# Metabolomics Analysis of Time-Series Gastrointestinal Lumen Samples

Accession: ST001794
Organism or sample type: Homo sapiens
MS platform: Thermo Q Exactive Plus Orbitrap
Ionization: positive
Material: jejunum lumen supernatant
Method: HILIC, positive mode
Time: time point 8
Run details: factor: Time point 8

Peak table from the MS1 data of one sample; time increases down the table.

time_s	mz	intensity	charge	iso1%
337	402.2860	3.3e5	-	-
337	499.4079	3.3e5	-	-
338	503.3154	4.1e5	-	-
338	358.2710	2.1e6	1	17
338	247.1184	7.0e5	-	-
338	436.1978	6.2e5	-	-
338	746.3969	4.5e5	-	-
339	773.3050	9.8e5	1	52
339	515.3163	4.5e5	-	-
339	63.9289	5.8e5	-	-
339	250.1117	5.7e5	-	-
339	164.0381	3.9e5	-	-
339	123.5790	3.2e5	-	-
339	466.3315	3.0e5	-	-
340	214.0858	2.6e6	-	-
340	603.4058	1.8e6	1	30
340	504.3155	1.8e6	1	37
340	66.1156	6.1e5	-	-
340	478.2944	5.9e5	1	22
340	580.3295	4.8e5	1	35
340	68.1297	4.3e5	-	-
340	648.4644	4.2e5	-	-
340	578.3748	3.5e5	-	-
340	526.2661	2.3e6	1	24
340	169.2576	1.2e6	-	-
340	76.0759	8.6e5	-	-
340	295.1695	7.2e5	-	-
340	611.1989	6.9e5	1	34
340	214.0319	6.3e5	-	-
340	84.1261	3.8e5	-	-
340	492.3103	3.7e5	-	-
341	495.3805	3.6e5	-	-
341	326.0387	2.8e5	-	-
341	74.0966	1.5e6	-	-
341	201.1028	1.4e6	1	14
341	199.0832	1.1e6	-	-
341	181.0726	4.9e5	-	-
342	214.1496	5.2e5	-	-
342	160.2011	3.4e5	-	-
342	60.0448	1.1e6	-	-
342	120.0811	6.9e5	-	-
342	180.0884	6.0e5	-	-
342	337.2245	5.5e5	1	19
342	384.1511	3.8e5	-	-
342	412.1825	2.6e5	1	15
343	301.1532	4.2e5	-	-
343	175.1082	3.7e5	-	-
343	323.2087	2.6e5	-	-
343	247.1448	1.2e6	1	15
343	438.2992	3.4e5	-	-
344	146.9807	9.9e5	1	7
344	139.0255	6.7e5	-	-
344	336.1662	3.2e5	-	-
344	102.1280	1.1e6	-	-
344	288.1239	8.0e5	1	22
345	556.3319	2.2e6	1	37
345	538.3213	3.6e5	-	-
345	578.3142	3.1e5	1	41
345	509.3602	8.6e5	1	31
345	85.1324	2.2e6	-	-
345	352.1612	1.5e6	1	15
345	324.1298	6.8e5	-	-
345	486.2839	4.8e5	-	-
345	204.0873	3.5e5	-	-
345	111.0575	2.8e5	-	-
346	154.0867	1.3e6	1	9
346	245.0597	1.0e6	1	10
346	196.0975	8.0e5	1	12
346	275.1110	7.3e5	1	13
346	298.1869	7.0e5	1	18
346	219.1133	6.6e5	1	6
346	329.0852	5.0e5	1	19
346	253.1290	4.0e5	-	-
346	222.1133	2.9e5	-	-
346	481.3282	1.2e6	-	-
346	528.3003	1.2e6	1	32
346	214.1479	6.2e5	-	-
346	290.1177	5.2e5	-	-
346	270.1556	4.3e5	-	-
346	61.0400	4.1e5	-	-
346	156.0521	3.3e5	-	-
346	531.3113	3.2e5	-	-
346	466.2935	3.1e5	-	-
347	337.2244	7.7e5	1	17
347	462.3224	5.2e5	1	34
347	135.1019	5.1e5	-	-
347	110.0559	5.1e5	-	-
347	742.4656	4.3e5	1	50
347	323.2086	4.3e5	-	-
347	446.2914	4.3e5	1	29
347	110.0403	3.4e5	-	-
347	278.1619	2.9e5	-	-
347	120.0810	1.1e6	1	12
347	301.1532	7.2e5	-	-
347	480.3329	4.3e5	-	-
347	406.2083	3.6e5	1	9
347	126.0665	2.9e5	-	-
347	92.0371	2.7e5	-	-
348	90.0916	1.3e6	1	10
348	104.1072	8.4e5	-	-
348	166.0868	2.7e5	-	-
348	627.3883	1.4e6	1	40
348	102.1280	1.0e6	-	-
349	90.0916	2.7e6	1	5
349	581.2941	2.4e6	1	33
349	501.3369	1.3e6	1	26
349	484.3104	5.0e5	-	-
349	243.1345	4.1e5	-	-
349	579.2786	4.0e5	1	24
349	510.3204	2.9e5	-	-
349	88.1123	9.0e5	-	-
349	120.0659	3.8e5	-	-
350	480.3099	2.4e6	1	26
350	271.1297	9.6e5	1	12
350	312.1300	9.3e5	1	12
350	210.1244	7.7e5	1	14
350	60.0641	4.8e5	-	-
350	238.1080	3.7e5	-	-
350	533.3461	1.2e6	1	25
350	497.2749	1.0e6	1	24
350	165.1028	6.5e5	1	13
350	214.0316	5.9e5	-	-
350	468.3099	5.9e5	-	-
350	340.1612	5.8e5	-	-
350	214.1505	4.9e5	-	-
350	317.0852	4.1e5	-	-
350	244.0976	3.8e5	-	-
350	702.4205	3.7e5	1	52
350	431.3853	3.2e5	-	-
350	513.2492	3.2e5	-	-
351	200.0923	3.2e5	-	-
351	546.2556	3.0e5	-	-
351	528.3195	1.9e6	1	30
351	102.1280	1.1e6	-	-
351	130.0978	8.5e5	-	-
351	550.3018	4.4e5	1	38
352	478.2941	6.5e5	1	28
352	208.0974	4.2e5	-	-
352	204.0661	2.9e5	-	-
352	232.1550	1.0e6	1	11
352	260.1614	1.0e6	-	-
352	100.0508	3.9e5	-	-
352	488.2766	2.6e5	-	-
353	214.1446	4.8e5	-	-
354	177.0551	6.6e5	-	-
354	112.0872	5.5e5	-	-
354	127.1233	3.1e5	-	-
354	591.3692	2.6e5	-	-
354	313.1556	7.7e5	1	24
354	70.0654	5.8e5	-	-
354	612.4462	5.6e5	1	37
354	214.0746	5.1e5	-	-
354	576.3747	4.5e5	1	34
354	446.2606	3.6e5	1	11
354	442.2330	3.1e5	-	-
354	158.1181	2.7e5	-	-
355	500.2869	2.4e6	1	32
355	560.3460	1.1e6	1	33
355	505.2422	8.1e5	1	33
355	180.1024	7.5e5	1	14
355	443.3242	3.5e5	-	-
355	263.0767	2.8e5	-	-
355	303.1964	2.6e5	-	-
355	137.1419	2.6e5	-	-
355	77.0388	1.6e6	-	-
355	609.1831	2.7e5	-	-
355	285.1857	2.7e5	-	-
356	118.0656	2.4e6	-	-
356	74.0966	1.8e6	-	-
356	166.0728	1.0e6	1	7
356	414.1982	6.7e5	1	19
356	199.1083	4.7e5	-	-
356	389.3133	4.6e5	1	22
356	388.2928	4.4e5	1	25
356	419.1534	4.4e5	-	-
356	687.5034	3.8e5	1	26
356	167.0569	2.7e5	-	-
356	402.3086	1.8e6	1	19
356	366.2375	6.3e5	1	20
356	402.2346	4.1e5	1	18
356	478.2483	3.0e5	-	-
356	382.2119	3.0e5	-	-
357	277.1192	5.9e5	1	16
357	441.3084	4.7e5	1	23
357	241.2042	1.7e6	2	30
358	112.0505	3.7e5	-	-
358	74.0966	2.0e6	-	-
358	204.0660	5.3e5	-	-
358	189.1603	3.4e5	-	-
358	210.1132	2.6e5	-	-
359	358.2082	4.2e5	1	17
359	112.0508	2.2e6	1	6
359	352.1669	8.0e5	1	21
360	74.0966	1.9e6	-	-
360	472.3149	8.3e5	1	26
360	430.2963	6.2e5	-	-
360	214.0296	3.9e5	-	-
360	140.1556	2.7e5	-	-
360	448.3071	6.9e5	1	33
360	488.2998	6.7e5	1	28
360	511.3758	5.4e5	1	33
361	514.2849	9.9e5	1	28
361	134.1179	7.4e5	-	-
361	118.0868	7.1e5	-	-
361	483.3445	4.4e5	1	28
361	572.2720	3.1e5	-	-
361	263.1033	2.8e5	-	-
361	77.0387	1.6e6	1	8
361	696.4182	1.2e6	1	45
361	500.3455	1.2e6	1	26
361	531.3114	1.0e6	1	27
361	701.3740	8.2e5	1	37
361	355.2852	5.0e5	-	-
361	440.2324	3.8e5	-	-
361	252.0347	3.0e5	-	-
361	346.2235	2.6e5	-	-
362	74.0602	4.4e5	-	-
363	110.0603	1.5e6	-	-
363	625.1783	9.3e5	1	28
363	199.1082	7.3e5	1	9
363	647.1601	5.2e5	1	31
363	221.1171	3.6e5	-	-
363	694.4027	4.2e5	1	30
363	699.3580	3.0e5	-	-
364	314.1817	3.9e5	-	-
364	434.2034	2.8e5	-	-
364	316.1302	2.8e5	-	-
365	430.2962	1.7e6	1	30
365	528.2641	1.2e6	1	30
365	264.1463	9.6e5	1	14
365	118.0865	8.6e5	-	-
365	304.1876	8.1e5	-	-
365	147.0768	7.3e5	-	-
365	309.1565	6.5e5	1	12
365	323.1722	5.5e5	-	-
365	545.2909	4.1e5	1	28
365	362.2408	3.9e5	-	-
365	214.1440	3.7e5	-	-
365	452.2781	3.5e5	1	21
365	113.0712	3.0e5	-	-
365	74.0966	2.2e6	-	-
365	310.1769	1.8e6	1	17
365	140.0710	1.3e6	1	9
365	196.0975	1.1e6	1	10
365	287.1011	4.4e5	1	17
365	130.0502	2.8e5	-	-
366	122.0967	2.6e6	-	-
366	392.1326	1.0e6	1	19
366	208.0974	9.5e5	1	11
366	88.1123	7.3e5	-	-
366	147.0444	2.8e5	-	-
366	696.4185	2.8e5	1	47
366	118.0654	2.7e6	-	-
366	168.1024	5.4e5	1	14
366	61.0400	3.0e5	-	-
367	492.1878	7.0e5	1	28
367	415.2924	5.8e5	1	22
367	182.0679	3.0e5	-	-
367	520.2193	2.9e5	-	-
367	160.1336	4.4e5	1	19
367	228.0985	1.4e6	1	8
367	235.1197	1.0e6	1	11
367	102.1280	8.9e5	-	-
367	88.1123	7.1e5	-	-
367	286.1518	5.5e5	-	-
367	282.1458	5.2e5	-	-
367	214.1447	4.4e5	-	-
367	391.1009	3.2e5	1	25
368	455.1898	1.2e6	1	21
368	484.2920	4.1e5	1	28
368	511.3756	2.7e5	1	37
368	408.1876	2.6e5	-	-
368	160.1337	1.3e6	1	7
368	436.2190	3.3e5	1	10
368	336.1451	3.0e5	-	-
369	257.1867	7.4e5	1	17
369	530.3163	6.1e5	1	29
369	254.1031	3.9e5	-	-
369	83.0606	2.1e6	-	-
369	161.0925	1.3e6	1	9
369	547.3427	1.2e6	1	29
369	369.1191	7.6e5	-	-
369	414.1767	5.5e5	1	22
369	144.0659	4.1e5	-	-
369	512.3052	3.6e5	-	-
369	406.2345	3.0e5	-	-
370	533.3269	1.2e6	1	35
370	516.3003	6.0e5	1	27
370	340.1636	5.9e5	1	18
370	259.1483	4.2e5	-	-
370	498.2896	3.3e5	-	-
370	141.0007	2.6e6	1	6
370	122.0967	2.4e6	-	-
370	214.1471	6.7e5	-	-
370	376.2355	6.1e5	1	22
370	635.3571	4.3e5	1	27
370	314.0926	2.9e5	-	-
371	423.2037	6.4e5	1	34
371	273.1454	3.9e5	-	-
371	301.1553	3.6e5	-	-
371	126.0665	3.5e5	-	-
371	356.1381	2.9e5	-	-
371	222.1132	2.9e5	-	-
371	562.3615	2.6e5	-	-
371	625.1781	1.7e6	1	30
371	647.1601	8.9e5	1	31
371	265.1778	8.1e5	1	12
371	88.1123	7.4e5	-	-
371	139.1233	4.9e5	-	-
371	317.0664	2.6e5	-	-
372	111.0920	6.6e5	-	-
372	106.0865	5.7e5	-	-
372	160.0972	7.5e5	-	-
372	113.1076	4.0e5	-	-
372	154.0867	3.3e5	-	-
372	309.1817	2.8e5	1	15
373	420.1876	1.7e6	1	21
373	60.0447	9.4e5	-	-
373	425.1429	5.4e5	1	20
373	489.3660	1.1e6	1	30
373	303.2399	1.1e6	1	17
373	235.1295	1.1e6	-	-
373	414.3015	1.1e6	1	25
373	86.0966	7.8e5	-	-
373	267.1687	7.2e5	1	13
373	289.2243	7.0e5	-	-
373	448.2188	3.9e5	1	20
373	61.2953	3.3e5	-	-
373	512.2690	3.2e5	1	36
373	611.3454	3.0e5	1	42
374	140.0710	1.1e6	1	14
374	118.0865	9.5e5	-	-
374	509.3348	4.7e5	1	24
374	323.2084	2.9e5	-	-
374	115.1233	2.7e5	-	-
374	435.2613	9.9e5	1	25
374	199.1082	7.3e5	-	-
374	802.4125	3.8e5	-	-
374	342.2398	3.7e5	-	-
374	214.1442	2.9e5	-	-
375	780.4307	1.1e6	1	42
375	120.0810	6.3e5	-	-
375	257.1865	3.6e5	-	-
375	224.1286	3.1e5	-	-
375	730.4652	1.9e6	1	50
375	654.3513	1.2e6	1	37
375	60.0447	7.8e5	-	-
375	504.2732	4.6e5	1	25
375	513.3812	3.6e5	-	-
376	165.0703	5.3e5	-	-
376	133.1015	4.9e5	-	-
376	497.3600	3.9e5	-	-
376	107.8228	3.6e5	-	-
376	93.0701	2.9e5	-	-
376	319.2429	2.8e5	-	-
376	107.0858	2.7e5	-	-
377	337.2533	2.3e6	1	31
377	77.0387	2.2e6	-	-
377	105.0701	1.8e6	-	-
377	128.0623	1.8e6	1	14
377	112.0743	1.5e6	-	-
377	115.0545	1.2e6	-	-
377	107.5717	1.0e6	-	-
377	155.0859	9.4e5	-	-
377	112.0768	9.4e5	-	-
377	131.0858	7.8e5	-	-
377	107.5741	7.0e5	-	-
377	145.1015	6.8e5	-	-
377	156.0937	5.3e5	-	-
377	199.1486	4.9e5	-	-
377	112.3253	4.9e5	-	-
377	171.1172	4.9e5	-	-
377	79.0544	4.7e5	-	-
377	81.0700	4.1e5	-	-
377	112.3275	3.2e5	-	-
377	91.0544	2.1e6	-	-
377	120.8335	1.8e6	-	-
377	116.8277	1.5e6	-	-
377	141.0701	1.4e6	-	-
377	143.0859	1.3e6	-	-
377	157.1015	1.2e6	-	-
377	120.8363	1.2e6	-	-
377	142.0781	1.2e6	-	-
377	129.0701	1.1e6	-	-
377	116.8304	1.0e6	-	-
377	183.1173	8.9e5	-	-
377	117.0701	7.8e5	-	-
377	179.0859	7.2e5	-	-
377	153.0702	6.2e5	-	-
377	121.0844	5.3e5	-	-
377	167.0858	4.7e5	-	-
377	103.0693	3.6e5	-	-
377	121.0870	3.0e5	-	-
377	95.0857	2.8e5	-	-
378	536.3255	2.0e6	1	14
378	133.3290	1.7e6	-	-
378	209.1329	1.6e6	-	-
378	119.0858	1.1e6	-	-
378	133.3322	1.0e6	-	-
378	169.1015	8.2e5	-	-
